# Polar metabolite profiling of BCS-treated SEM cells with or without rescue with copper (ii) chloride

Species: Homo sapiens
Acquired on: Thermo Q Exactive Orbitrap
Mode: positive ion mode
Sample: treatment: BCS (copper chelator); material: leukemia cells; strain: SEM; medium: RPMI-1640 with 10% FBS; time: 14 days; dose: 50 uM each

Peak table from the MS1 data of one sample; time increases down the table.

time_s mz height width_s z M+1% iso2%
235 237.039 2.7e5 13 - - -
235 272.076 2.5e5 13 - - -
235 215.055 1.5e5 20 - - -
235 314.146 1.0e5 38 - - -
235 489.000 9.8e4 26 - - -
235 113.023 9.3e4 13 - - -
235 293.195 8.8e4 50 - - -
235 173.081 8.4e4 28 - - -
235 168.069 8.2e4 32 - - -
235 354.335 7.5e4 22 - - -
235 245.113 6.7e4 6 - - -
235 277.200 6.6e4 13 - - -
237 88.076 7.1e5 60 - - -
237 143.034 1.2e5 32 - - -
237 146.081 8.4e4 25 - - -
237 356.167 6.1e4 31 - - -
238 450.583 1.5e5 17 - - -
240 446.018 3.8e5 80 - - -
240 176.092 2.7e5 19 - - -
240 90.108 1.2e5 9 - - -
240 123.117 9.8e4 22 - - -
240 159.113 9.5e4 34 - - -
240 87.044 9.4e4 15 - - -
240 214.099 9.0e4 12 - - -
240 135.055 7.3e4 15 - - -
240 354.227 7.1e4 15 - - -
241 446.002 7.3e5 52 - - -
241 117.070 9.2e4 36 - - -
241 830.900 8.5e4 19 - - -
241 137.071 7.5e4 25 - - -
243 295.210 9.7e4 29 - - -
243 353.205 7.1e4 15 - - -
244 154.050 1.1e5 35 - - -
244 198.112 9.3e4 28 - - -
244 191.068 8.1e4 19 - - -
246 158.190 2.4e5 17 - - -
246 150.112 1.9e5 15 - - -
246 215.066 1.3e5 54 - - -
246 90.547 1.0e5 28 - - -
246 188.129 7.6e4 95 - - -
246 442.911 7.0e4 6 - - -
247 112.039 7.0e5 13 - - -
247 403.118 1.3e5 61 - - -
247 353.042 1.0e5 66 - - -
247 175.123 8.7e4 19 - - -
247 279.179 7.8e4 10 - - -
249 258.080 3.0e5 52 - - -
249 363.106 1.3e5 16 - - -
249 158.100 1.2e5 20 - - -
249 245.077 9.8e4 50 - - -
249 172.169 9.4e4 79 - - -
249 403.303 8.3e4 20 - - -
249 272.185 7.9e4 17 - - -
249 181.159 6.3e4 13 - - -
250 412.935 3.7e5 73 - - -
250 450.973 1.8e5 19 - - -
250 202.107 1.6e5 82 - - -
250 90.108 1.6e5 17 - - -
250 194.052 8.0e4 35 - - -
250 197.128 7.2e4 26 - - -
250 171.101 7.1e4 38 - - -
250 155.034 6.9e4 15 - - -
250 174.112 6.7e4 10 - - -
250 378.170 6.4e4 10 - - -
250 102.055 6.3e4 10 - - -
250 107.386 6.3e4 19 - - -
250 254.121 6.2e4 10 - - -
251 143.027 2.5e5 13 - - -
251 161.038 1.7e5 13 - - -
251 413.959 1.5e5 13 - - -
251 362.155 9.9e4 52 - - -
251 197.153 8.7e4 12 - - -
251 311.179 8.0e4 9 - - -
253 491.982 6.9e5 149 - - -
253 335.105 2.6e5 22 - - -
253 441.059 1.4e5 9 - - -
253 91.054 9.9e4 52 - - -
253 257.113 9.4e4 23 - - -
253 537.166 6.6e4 6 - - -
254 419.110 1.4e5 28 - - -
254 169.061 1.1e5 22 - - -
254 200.055 1.1e5 48 - - -
254 197.044 9.0e4 22 - - -
256 352.016 2.5e5 17 - - -
256 259.044 1.2e5 13 - - -
256 450.579 1.0e5 7 - - -
256 213.123 8.7e4 10 - - -
256 214.099 7.4e4 13 - - -
256 168.069 6.6e4 25 - - -
256 130.123 6.4e4 13 - - -
257 162.076 5.1e5 32 - - -
257 190.050 1.9e5 183 - - -
257 164.082 1.8e5 9 - - -
257 413.942 1.2e5 17 - - -
257 441.443 1.1e5 13 - - -
257 301.102 8.6e4 17 - - -
257 103.955 7.4e4 15 - - -
259 187.071 2.0e5 16 - - -
259 260.076 1.4e5 39 - - -
259 844.940 1.4e5 74 - - -
259 418.123 1.3e5 26 - - -
259 144.078 1.1e5 20 - - -
259 146.117 1.0e5 36 - - -
259 107.385 8.5e4 9 - - -
259 114.055 8.5e4 31 - - -
259 161.096 7.0e4 22 - - -
259 149.071 6.8e4 29 - - -
259 202.017 6.5e4 13 - - -
259 154.086 6.5e4 12 - - -
259 213.094 6.4e4 19 - - -
260 144.085 7.7e5 20 1 9 -
260 125.071 7.0e5 13 1 9 12
260 335.005 1.9e5 15 - - -
260 396.959 1.9e5 63 - - -
260 330.007 1.1e5 112 - - -
260 228.123 9.0e4 16 - - -
260 71.085 7.4e4 22 - - -
260 116.071 7.4e4 9 - - -
260 94.065 6.1e4 12 - - -
260 89.115 6.1e4 12 - - -
262 352.016 2.3e5 7 - - -
262 734.564 9.7e4 15 - - -
262 279.093 8.7e4 50 - - -
262 142.123 7.8e4 38 - - -
262 195.088 7.7e4 34 - - -
262 253.082 7.6e4 7 - - -
263 445.926 1.6e5 22 - - -
263 381.169 1.2e5 171 - - -
263 199.071 9.9e4 55 - - -
263 157.086 8.5e4 13 - - -
263 131.085 6.4e4 10 - - -
265 125.071 6.5e5 13 - - -
265 842.944 4.0e5 68 - - -
265 843.939 3.8e5 68 - - -
265 90.108 2.4e5 16 - - -
265 136.062 2.0e5 15 - - -
265 157.061 1.8e5 26 - - -
265 435.938 1.5e5 103 - - -
265 445.175 1.3e5 51 - - -
265 287.221 9.8e4 44 - - -
265 284.294 9.5e4 39 - - -
265 161.107 7.2e4 20 - - -
266 218.139 1.7e5 29 - - -
266 413.942 1.3e5 9 - - -
266 286.098 1.2e5 44 - - -
266 98.984 1.0e5 86 - - -
266 203.055 8.9e4 44 - - -
266 107.386 8.0e4 9 - - -
266 267.061 7.7e4 10 - - -
266 203.103 7.5e4 19 - - -
266 205.191 7.2e4 42 - - -
268 147.076 1.5e5 17 - - -
268 200.092 1.2e5 20 - - -
268 89.060 1.1e5 26 - - -
268 235.169 8.9e4 83 - - -
269 119.085 1.0e5 26 - - -
269 175.144 8.6e4 6 - - -
269 175.148 6.5e4 13 - - -
270 353.116 2.6e5 82 - - -
270 244.053 1.4e5 50 - - -
270 436.932 1.4e5 95 - - -
270 382.981 1.1e5 66 - - -
270 131.070 8.3e4 9 - - -
270 181.122 7.9e4 36 - - -
270 202.071 7.2e4 9 - - -
270 135.080 6.6e4 13 - - -
272 198.087 1.6e5 82 - - -
272 217.082 1.3e5 23 - - -
272 182.081 1.3e5 7 - - -
272 413.022 1.3e5 52 - - -
272 441.436 1.3e5 16 - - -
272 450.587 1.2e5 16 - - -
272 280.162 1.1e5 219 - - -
272 213.123 8.9e4 12 - - -
272 185.117 7.4e4 16 - - -
272 196.126 7.2e4 7 - - -
273 155.081 6.2e5 10 - - -
273 135.101 6.0e5 19 1 10 -
273 111.055 5.1e5 15 - - -
273 210.133 3.0e5 19 - - -
273 409.947 2.0e5 22 - - -
273 414.058 2.0e5 16 - - -
273 228.232 1.3e5 74 - - -
273 452.321 1.3e5 22 - - -
273 184.097 9.7e4 42 - - -
273 419.000 9.6e4 23 - - -
273 299.073 8.4e4 23 - - -
273 365.206 8.2e4 16 - - -
273 137.071 8.2e4 19 - - -
273 170.081 7.9e4 16 - - -
273 179.064 7.2e4 38 - - -
273 156.138 6.1e4 34 - - -
275 199.983 3.0e5 82 - - -
275 219.174 1.1e5 15 - - -
275 90.547 9.8e4 54 - - -
275 252.997 9.4e4 98 - - -
275 115.075 8.6e4 31 - - -
275 178.050 8.1e4 48 - - -
275 316.175 8.0e4 19 - - -
275 132.102 7.7e4 15 - - -
